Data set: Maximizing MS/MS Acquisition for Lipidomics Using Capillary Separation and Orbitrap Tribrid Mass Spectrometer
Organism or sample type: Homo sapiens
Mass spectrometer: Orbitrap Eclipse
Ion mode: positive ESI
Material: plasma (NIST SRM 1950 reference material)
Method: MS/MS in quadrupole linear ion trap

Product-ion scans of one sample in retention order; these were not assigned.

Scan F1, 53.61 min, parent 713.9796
mz	Relative
424.6900	100
508.8660	70
604.1210	66
540.8630	65
481.9240	62
519.6670	54
397.7360	54
466.9890	51
577.1480	45
382.7250	43
466.6530	40
512.8680	37
513.7360	34
576.8040	33
512.5000	30
509.2140	29
354.9650	27
439.6920	27
398.7530	26
561.8381	26
534.7860	25
563.0161	25
589.9180	25
509.7310	21
440.0370	20
439.0500	20
608.4850	19
481.0511	18

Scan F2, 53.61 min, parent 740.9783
mz	Relative
617.9430	100
183.9550	67
536.0360	56
102.1080	46
493.7921	37
451.7650	30
185.1340	29
508.4921	28
556.7581	21
235.2201	21
486.8260	20
396.4600	19
473.0650	16
723.1780	16
366.0610	16
494.2931	15
410.1341	15
503.0210	15
356.0991	14
570.8840	13
670.9910	12
497.7400	12
512.6201	11
221.2280	11
480.8080	11
226.8391	11
471.4361	11
328.2030	11

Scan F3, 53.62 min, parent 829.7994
mz	Relative
570.5300	100
184.0981	37
523.5601	37
646.5731	9
571.0580	7
85.0920	7
81.0910	6
524.0730	6
95.0430	5
225.0420	4
329.3240	3
441.6821	3
186.2090	3
569.5950	3
493.4600	3
135.1481	3
136.1100	3
185.1830	3
595.8670	2
680.0901	2
770.5300	2
392.3450	2
547.0961	2
517.6910	2
525.0311	2
623.7480	2

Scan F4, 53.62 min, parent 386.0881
mz	Relative
357.7250	100
225.9861	82
225.1181	66
222.0780	32
239.9881	31
299.9791	27
239.0670	26
221.0750	26
74.0311	19
148.9620	17
296.2241	17
167.0721	16
90.9810	16
73.0180	14
226.9850	13
149.9801	11
167.9851	8
299.2730	8
99.0710	7
228.2160	6
227.8430	6
327.1831	5
245.0151	5
298.8360	4
91.9400	4
368.3121	4
280.8701	4
295.8270	4

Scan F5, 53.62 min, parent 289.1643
mz	Relative
98.9940	100
121.0690	65
149.0671	49
57.0381	49
88.1210	42
229.0020	42
54.9060	38
201.2040	35
175.0830	33
227.0960	33
108.9880	32
110.9661	24
219.0110	24
159.1800	23
247.1460	21
88.9811	20
197.1701	17
122.9910	17
253.1480	17
147.1740	16
73.0050	16
145.0970	16
172.9891	15
260.8980	15
133.0210	14
70.9910	14
116.0391	11
231.1340	11

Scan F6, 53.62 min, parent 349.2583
mz	Relative
147.0180	100
88.0550	46
149.0850	26
57.0050	21
228.9561	14
59.0150	13
163.0831	12
69.0270	10
98.9990	10
331.1330	8
255.0591	8
307.0051	6
260.3130	6
121.1050	6
54.9040	5
303.0500	5
130.1610	5
313.1780	5
206.8860	4
101.8570	4
134.9300	4
124.0730	3
332.2100	3
118.9750	3
131.0930	3
164.0840	3
247.0720	3
223.1160	3

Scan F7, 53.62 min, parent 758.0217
mz	Relative
184.0370	100
299.0681	80
359.0580	55
415.0560	34
355.0230	22
429.0131	20
552.9690	20
344.8450	16
503.0820	15
225.0160	14
239.0181	14
221.1210	14
510.9590	13
149.0480	12
167.0710	12
355.3380	11
281.0220	11
525.9740	8
426.7430	8
384.6771	8
340.7910	7
73.0080	7
400.9030	6
385.0320	6
356.8121	6
91.1010	5
585.1630	5
418.9580	4

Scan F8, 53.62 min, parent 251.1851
mz	Relative
102.0811	100
235.1520	88
58.9910	62
196.1860	57
234.2141	45
56.9891	24
148.9820	24
59.9420	16
150.0051	14
101.1040	10
224.0460	10
151.1201	9
152.0680	8
209.2210	8
209.9520	7
99.0840	7
163.1941	6
121.1540	6
106.1390	6
146.9680	6
123.9270	5
95.0831	5
172.9080	5
95.8641	4
158.9570	4
241.8510	4
81.9711	4
195.2011	4

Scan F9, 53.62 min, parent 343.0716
mz	Relative
163.0170	100
90.9370	65
72.9601	59
102.0980	38
104.9250	36
254.8550	31
283.1140	21
327.1490	19
56.9960	18
73.9191	17
257.2060	16
98.9490	14
282.7670	12
255.1821	12
300.8750	11
198.9241	11
211.1140	11
100.9630	10
326.7350	10
301.2420	10
114.9500	9
118.9240	9
187.1440	9
92.9781	8
85.0821	8
237.1050	8
83.0721	7
85.9970	7

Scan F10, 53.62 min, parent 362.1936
mz	Relative
88.0840	100
102.0400	61
98.8920	31
344.1870	29
345.3200	29
301.1760	28
215.1211	21
232.0650	20
217.0720	20
285.2240	20
319.9670	19
202.1610	19
306.0351	19
119.9280	17
248.1140	17
259.8461	17
295.9770	16
71.0431	16
72.9310	16
327.1480	15
222.2730	14
344.9110	13
275.7000	13
276.0921	13
305.1290	12
221.1630	12
278.0100	12
334.0050	12

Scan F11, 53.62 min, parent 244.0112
mz	Relative
55.0370	100
72.9780	24
159.9520	6
216.0561	6
225.9561	3
121.0600	3
56.9470	3
197.9241	2
130.0020	2
143.9670	2
114.0031	2

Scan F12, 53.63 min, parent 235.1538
mz	Relative
56.9721	100
179.0600	95
122.9660	7
101.0270	6
217.1200	6
161.0470	5
95.1190	5
179.9421	4
107.0540	4
134.9820	3
218.0031	3
151.0220	3
84.9910	3
81.0781	3
93.0280	3
193.0480	3
173.9851	3
121.1150	2
111.0120	2
105.0340	2
174.9660	2
147.0570	2
132.9411	2
119.0990	2
177.2210	2
55.0170	2
44.9310	2
191.0211	2

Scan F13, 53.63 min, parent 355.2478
mz	Relative
87.0060	100
59.0551	65
103.1300	47
88.1001	28
85.0130	19
101.0950	17
303.0660	17
336.2340	14
203.2240	14
69.9490	13
233.0850	13
56.9140	13
298.3141	12
219.9940	12
310.1471	11
105.0971	10
310.8540	10
311.3621	9
95.0070	9
228.9501	9
177.8801	9
308.0380	9
295.3310	8
176.0670	8
312.2010	8
66.9221	7
187.0500	6
148.9370	6

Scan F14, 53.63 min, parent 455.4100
mz	Relative
231.1541	100
102.0461	71
167.0210	35
213.1871	34
71.0890	34
355.9580	31
437.3021	25
241.1981	25
371.6971	24
371.2790	21
148.9241	21
357.8910	20
225.2310	19
224.9100	18
413.4361	17
409.5001	16
385.9420	16
303.2851	16
103.1210	15
395.2561	14
72.9991	14
109.0281	14
57.0010	14
123.1100	14
397.3960	13
135.0160	12
373.1370	12
80.9121	12

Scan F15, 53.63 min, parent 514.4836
mz	Relative
88.0650	100
89.0430	30
355.2910	23
119.0580	20
327.1700	19
401.0401	18
386.9510	11
428.9711	11
121.0420	8
426.4451	8
103.1141	8
460.4570	6
442.7621	6
126.8801	5
498.1280	5
443.0881	4
372.2930	4
74.1001	4
132.8670	3
219.0961	3
254.9450	3
111.1400	3
100.9380	3
97.0820	3
344.2160	3
161.1820	3
309.0830	3
357.8780	3

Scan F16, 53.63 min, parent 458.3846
mz	Relative
88.1070	100
127.0351	50
102.0300	35
203.0681	24
308.0190	14
397.9430	14
180.9351	14
217.1520	12
209.1300	12
221.9960	11
199.1610	10
440.2750	9
298.8070	9
322.0720	7
396.1260	7
153.1350	6
152.0700	6
402.3340	6
185.1040	6
329.1090	6
358.8851	5
441.5081	5
136.9740	5
88.9960	5
212.2530	4
145.0520	4
165.8941	4
374.9320	4

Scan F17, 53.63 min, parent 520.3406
mz	Relative
102.0841	100
184.0540	45
88.0591	31
104.1310	22
502.4190	8
300.0160	6
239.0361	5
502.7380	4
74.1000	3
281.9720	3
226.9370	3
223.0181	3
264.2740	3
258.0540	3
485.3150	3
460.2620	3
360.8331	2
346.3540	2
159.1890	2
457.3030	2
88.9870	2
502.0520	2
316.1300	2
165.1880	2

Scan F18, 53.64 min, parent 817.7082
mz	Relative
184.0670	100
185.0710	24
553.0650	22
186.0000	14
484.9160	13
85.9820	9
483.7220	8
553.4221	8
469.0320	7
758.7320	6
468.1140	6
557.8760	6
526.0770	5
479.6870	5
537.8240	5
229.0871	5
385.0211	5
757.9490	5
511.3390	4
763.7960	4
618.0240	4
368.3621	4
356.6640	4
400.0180	4
441.3690	4
552.2601	3
525.7620	3
355.2401	3

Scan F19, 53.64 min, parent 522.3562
mz	Relative
184.1000	100
102.1400	37
88.0710	10
428.8300	7
419.1070	6
139.1170	6
341.1900	6
342.9561	5
70.9201	5
73.0530	5
349.3791	5
101.0570	5
358.7540	5
148.8191	4
417.9400	4
418.7610	4
60.0110	4
264.9670	4
202.0981	4
160.8640	3
339.2920	3
210.2100	3
203.0490	3
362.3720	3
290.9140	3
285.3071	3
476.4080	3
140.0871	3

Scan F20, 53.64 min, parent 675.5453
mz	Relative
184.1110	100
369.3791	75
383.7820	50
551.9650	43
468.0670	28
440.7450	21
425.7390	20
509.9680	19
467.7470	16
147.1531	13
161.0681	12
524.7980	12
483.2220	11
202.9480	11
493.7230	10
355.9170	9
120.9660	8
102.1130	8
525.1890	8
177.0561	7
483.8551	7
370.4440	7
466.7500	6
455.8981	6
640.5630	6
399.0421	6
247.0780	6
175.1011	6

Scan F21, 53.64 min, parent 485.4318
mz	Relative
102.1271	100
88.0620	91
59.9790	69
58.9890	16
123.1020	14
357.6551	11
100.9431	11
475.5630	11
151.1920	10
469.4261	9
386.6591	8
183.9860	8
433.1630	8
243.1001	8
359.2650	7
173.2171	6
299.8120	6
132.0220	6
88.9210	6
430.9611	6
267.2820	5
202.0570	5
343.2950	5
71.0231	5
357.0760	5
405.2790	4
327.3000	4
226.1450	4

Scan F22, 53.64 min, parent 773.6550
mz	Relative
184.0350	100
713.8781	14
424.8040	10
508.9530	10
773.6511	9
466.8591	9
541.0430	7
576.9010	5
649.7100	5
512.9401	5
354.3411	5
439.8470	4
512.5320	4
589.9540	4
221.0290	4
482.1821	4
524.8230	4
535.5780	3
86.0511	3
148.9571	3
397.8990	3
510.0100	3
185.1121	3
508.6170	3
382.2270	2
552.3670	2
137.1581	2
124.8840	2

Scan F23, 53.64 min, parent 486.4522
mz	Relative
59.9360	100
88.0690	60
426.1660	21
58.9201	18
103.1190	15
358.6920	14
202.1091	13
133.0680	13
332.7570	12
445.1511	12
381.0630	12
72.0351	12
431.7330	12
118.1080	11
425.7300	11
255.1561	11
403.7500	11
301.0990	10
349.1990	10
89.0580	10
235.0670	9
97.8861	9
139.0920	9
280.3310	9
179.8231	8
100.8760	8
265.1610	8
197.2520	7

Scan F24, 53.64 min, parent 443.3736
mz	Relative
239.0170	100
221.0820	51
149.0950	31
299.2280	27
166.8970	16
88.0800	13
280.9830	8
355.1770	8
284.8930	7
373.8071	6
90.9760	6
102.1220	5
358.1070	5
58.9400	5
285.2350	5
425.4821	3
401.8210	3
121.1230	3
168.9211	3
89.0541	3
348.8531	3
187.0630	3
337.4201	3
341.2501	2
73.9201	2
68.9760	2
373.2591	2

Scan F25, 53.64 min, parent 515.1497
mz	Relative
88.0051	100
89.1230	19
402.7310	7
121.0530	7
430.6520	6
371.6900	6
399.4370	5
399.9060	5
317.1050	5
385.0110	5
357.7501	4
497.2490	4
421.2880	3
372.8880	3
373.4340	3
472.7131	3
426.9570	3
357.0560	3
398.4630	3
360.7380	2
359.9071	2
196.8840	2
303.0650	2
431.0681	2
420.9790	2
400.4451	2

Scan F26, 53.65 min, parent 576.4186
mz	Relative
102.1290	100
400.7930	10
123.0420	9
81.0561	8
546.3000	7
109.0550	6
137.0281	6
97.1041	6
67.0750	5
347.8500	5
308.2140	5
269.1340	5
71.0241	4
244.0331	4
313.3120	4
410.8040	4
134.9010	4
159.0891	4
222.0430	4
233.1410	4
94.1310	3
235.9620	3
422.2320	3
68.9290	3
68.0740	3
526.5810	3
413.6991	3
315.3710	3

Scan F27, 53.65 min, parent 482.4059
mz	Relative
89.0280	100
133.1570	58
142.0090	57
370.8290	56
354.7670	55
226.2081	54
102.0810	41
465.4371	41
446.3280	37
97.0421	36
464.3610	32
100.0380	30
95.0260	29
426.7110	28
71.0810	27
282.9930	27
440.8711	26
99.0051	25
399.0210	24
382.3930	23
220.8480	23
104.0570	21
138.9390	21
183.9511	21
312.7860	19
177.2240	18
73.9501	18
352.7490	18

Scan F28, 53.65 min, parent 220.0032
mz	Relative
96.0530	100
177.9540	75
95.0090	61
159.9640	43
142.0270	31
158.8880	24
141.0090	23
104.8900	21
192.1390	15
106.0441	14
132.9270	14
174.0570	14
218.0791	12
205.0970	11
136.0061	10
202.1250	10
121.9920	9
77.9760	7
76.9060	7
150.1010	6
204.1861	6
101.0150	6
80.9740	5
146.0210	5
203.8540	4
149.1660	4
54.9050	4
132.1411	4

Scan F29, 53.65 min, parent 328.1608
mz	Relative
239.0350	100
221.0190	88
224.9760	38
99.0940	12
91.0830	9
72.9791	8
229.8670	6
56.9760	6
234.0430	5
251.8831	5
153.9560	4
310.1461	3
227.0190	3
152.9770	3
243.8821	3
71.0660	3
171.9080	3
233.0041	2
111.0161	2
251.1310	2
254.9731	2

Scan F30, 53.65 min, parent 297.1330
mz	Relative
227.0611	100
225.0470	41
90.9901	29
73.0011	21
56.9751	21
80.9951	14
229.0381	13
226.1350	13
71.0340	11
225.8220	11
83.0581	10
75.0210	10
68.9340	9
93.0230	9
85.1210	9
283.0110	8
97.1150	7
139.1161	7
111.0850	7
132.9510	7
281.2401	7
95.0951	6
266.8391	6
280.8410	5
120.9570	5
279.3000	5
74.0500	5
78.9560	4

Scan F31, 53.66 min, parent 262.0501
mz	Relative
177.8620	100
178.2070	50
159.9600	49
99.0290	45
158.8380	43
189.9281	21
114.9650	16
173.9121	15
133.0201	14
172.9950	14
202.0700	13
70.9960	12
55.0500	11
57.0371	11
88.0710	11
119.9940	10
172.1340	10
69.0380	9
217.9790	9
100.0730	9
245.3061	8
244.2171	8
63.0690	7
175.9440	7
220.1871	7
57.9580	7
143.8801	7
189.1880	7

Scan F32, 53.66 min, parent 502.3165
mz	Relative
88.0991	100
102.0021	12
89.1191	7
201.9390	6
86.0701	5
308.2690	5
132.9700	4
165.0450	4
361.1721	4
226.0211	4
122.9121	3
443.1601	3
459.3381	3
485.3550	3
119.1230	3
103.0451	3
457.1260	3
442.1740	3
336.1021	3
209.1470	3
424.7170	2
342.3651	2
84.9740	2
286.7851	2
256.8770	2
99.0810	2
297.2560	2
359.2530	2

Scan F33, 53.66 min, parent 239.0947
mz	Relative
222.1340	100
103.0471	56
56.9140	39
44.9560	35
212.0471	31
91.0570	31
73.0190	26
88.9260	23
123.1511	18
194.9790	18
157.9851	17
92.0561	17
149.0841	15
97.1051	15
198.0271	15
194.0270	13
69.9121	13
170.1730	13
151.9100	12
166.1161	12
59.0471	12
167.0221	12
155.1930	11
85.0160	11
94.9351	11
68.8860	11
83.0531	11
133.1010	11

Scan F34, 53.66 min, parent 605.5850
mz	Relative
346.4280	100
570.5621	81
299.2491	73
472.8671	16
80.9960	16
95.1010	16
121.1250	15
69.0721	14
71.0730	13
83.0750	12
299.9101	11
430.9010	11
134.9990	11
457.8330	10
387.7720	10
84.9761	10
429.7480	9
499.7660	9
572.1390	8
264.2391	8
109.0690	8
403.7350	8
125.0830	7
570.9830	6
66.9540	5
345.3300	5
153.0950	5
358.7690	5

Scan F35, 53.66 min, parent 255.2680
mz	Relative
57.0101	100
69.0380	85
97.1100	65
142.0410	60
83.0561	60
54.9770	51
71.0271	51
85.0330	41
194.9590	37
109.1390	35
139.1011	32
113.9751	29
111.0821	29
199.2310	27
88.0860	26
98.9790	24
93.1250	23
230.8850	23
135.0160	22
237.2311	22
123.0181	19
125.0221	16
239.9941	15
212.9040	15
173.1051	15
121.0230	14
151.1330	14
142.8210	13

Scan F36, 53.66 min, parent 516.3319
mz	Relative
102.1401	100
88.0780	44
355.3321	12
119.0401	8
488.1561	5
327.2880	5
498.3730	4
85.0210	4
432.4710	3
184.0400	3
360.8221	3
398.0740	3
120.8530	2
439.3560	2
127.0571	2
415.3640	2
305.9021	2
326.9730	2

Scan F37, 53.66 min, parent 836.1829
mz	Relative
184.0620	100
550.9830	30
357.0230	22
220.9630	21
354.9531	19
299.0390	16
523.8361	13
91.0000	12
755.5480	12
355.9710	11
540.3810	9
359.2050	9
193.2140	8
301.1790	8
776.4010	8
372.6720	8
699.2610	7
360.2220	7
361.1941	7
362.1601	7
818.2480	7
414.3940	7
586.2750	7
509.0681	7
185.1711	7
251.7421	6
300.8351	6
269.9510	6

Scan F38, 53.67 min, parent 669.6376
mz	Relative
370.3400	100
369.3260	40
595.5230	16
148.9400	15
371.0590	15
175.1160	14
122.1580	12
312.2320	10
630.9460	9
97.0440	9
517.8060	8
247.2680	7
248.1880	7
146.9020	7
274.2820	7
651.8700	6
544.3611	6
207.1631	6
582.6530	6
204.1930	6
84.9570	6
164.1120	5
351.3070	5
83.0231	5
110.0640	5
215.2000	5
109.0281	4
360.1690	4

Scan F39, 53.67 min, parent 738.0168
mz	Relative
102.0960	100
553.9180	26
385.7391	13
511.7510	12
88.1170	11
527.0190	11
554.3600	9
471.9510	8
585.9410	7
469.7601	7
660.2320	7
510.8310	6
468.8910	6
357.0100	5
553.2400	5
399.7600	5
421.0840	5
470.2470	5
568.2190	5
558.8300	5
384.8281	4
558.4020	4
74.0200	4
160.9300	4
470.8230	4
184.0011	4
354.8180	4
517.1111	4

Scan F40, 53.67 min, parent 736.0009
mz	Relative
74.0220	100
88.0350	87
551.9270	74
383.8930	60
509.8050	55
657.9940	53
428.9850	34
440.9541	32
620.7220	31
552.2600	30
524.8520	29
536.7781	29
468.0390	26
397.1240	25
202.0091	24
382.7710	23
471.1261	20
506.1651	20
618.8470	20
566.0120	19
426.7440	19
398.9041	19
632.5040	18
355.7340	18
583.9590	17
426.2570	16
511.0120	16
514.1530	15

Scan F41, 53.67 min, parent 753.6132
mz	Relative
184.0571	100
184.9910	23
186.0170	13
570.6940	7
86.0980	6

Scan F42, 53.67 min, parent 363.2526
mz	Relative
102.1011	100
148.9680	64
56.9480	24
59.9700	4
251.1150	4

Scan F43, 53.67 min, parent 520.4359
mz	Relative
102.1011	100
183.9170	39
104.0411	32
88.0960	17
502.2771	7
85.1220	3
264.8241	3
467.4590	2
400.7420	2

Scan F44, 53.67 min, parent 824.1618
mz	Relative
552.9991	100
525.9030	59
88.1230	44
584.9041	35
184.1700	29
102.0210	25
468.9260	21
558.0110	19
552.5270	11
105.1311	10
399.9521	10
201.7690	10
130.0751	10
468.2341	10
285.2301	10
357.8770	9
442.7090	9
356.9060	9
796.6580	9
583.9280	9
565.8090	9
516.7551	8
494.8650	7
425.2700	7
551.5890	7
81.0000	7
248.1440	7
350.3730	7

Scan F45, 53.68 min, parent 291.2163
mz	Relative
121.0110	100
56.9660	50
197.1600	27
179.1480	15
59.0361	15
193.1200	13
231.1891	12
104.9170	12
212.9391	11
196.8071	10
109.0770	10
273.1190	10
123.0330	9
149.0651	8
217.0671	8
69.0170	8
135.0040	7
157.0141	6
137.0871	6
95.1001	6
151.1360	5
160.9550	5
174.9890	5
244.2460	5
70.9800	4
84.9340	4
232.9380	4
147.0221	4

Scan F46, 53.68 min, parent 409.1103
mz	Relative
229.0480	100
270.9720	76
231.0160	12
352.9271	12
88.0930	8
57.0140	7
354.8051	7
356.6530	6
101.0701	6
246.9610	6
363.0740	5
349.0330	5
331.4050	5
283.0600	4
166.9970	4
120.9251	4
395.0500	4
228.2500	3
380.7700	3
247.2940	3
288.9610	3
54.9990	3
355.7921	3
261.7700	3
352.4070	3
85.0241	2
71.1040	2
310.8720	2

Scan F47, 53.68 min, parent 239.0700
mz	Relative
102.0940	100
221.1320	95
91.0910	52
89.0831	34
72.9280	32
56.9940	29
104.9990	25
162.9840	15
95.0981	15
193.2180	12
81.0800	11
109.1360	10
123.1090	10
68.9500	10
58.9300	9
197.2001	8
137.0740	8
133.0210	7
148.9781	7
83.1080	7
85.0170	7
66.9991	7
150.9860	6
111.0011	6
146.0660	6
107.0530	6
54.9631	6
161.1141	6

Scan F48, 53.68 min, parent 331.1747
mz	Relative
98.9780	100
228.9180	21
270.9800	21
95.1271	13
56.9501	11
71.0360	10
148.9490	10
90.9860	10
109.0731	9
174.9180	8
92.0570	8
117.0920	7
211.0130	7
73.0620	6
108.1041	6
313.1830	6
85.0850	5
223.0561	5
135.0480	4
89.0360	4
96.9011	4
176.9610	4
100.9130	4
123.0561	4
227.0090	3
224.1071	3
241.2940	3
145.0090	3

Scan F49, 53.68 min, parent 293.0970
mz	Relative
101.0321	100
123.0950	68
197.0721	16
148.9970	14
58.9760	11
56.9270	10
120.9821	7
275.1481	6
237.1760	6
208.9621	6
257.1140	6
95.0920	5
111.1381	4
68.9190	4
83.0220	4
278.9781	4
109.1280	4
106.9960	4
195.0690	3
99.0770	3
190.7901	3
81.0570	3
187.0881	3
204.8640	3
233.0390	3
159.1330	3
191.1630	3
167.1851	3

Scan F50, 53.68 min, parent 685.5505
mz	Relative
570.5640	100
359.0240	37
360.1260	27
356.1091	13
225.0581	13
430.0040	11
354.9690	8
91.0410	7
359.7050	6
240.1201	6
428.9050	5
430.3800	4
359.3550	4
374.0891	4
299.1820	4
272.1551	4
344.8830	3
429.3110	3
585.3221	3
561.5010	3
220.7731	3
285.1790	3
281.2060	3
504.2560	3
131.1680	3
519.5750	3
546.8240	3
87.9800	2

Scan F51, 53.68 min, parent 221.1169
mz	Relative
90.9280	100
72.9560	69
92.0061	55
74.0470	50
180.0040	9
88.0701	9
87.0070	8
75.0211	6
162.0750	5
194.2131	4
208.1520	4
138.1010	4
207.8271	4
179.1561	3
56.9660	3
95.0370	3
110.0391	3
95.9921	3
176.1240	3
93.0670	2
94.1120	2
204.0761	2
166.0711	2
123.1600	2
207.1820	2
148.0090	2
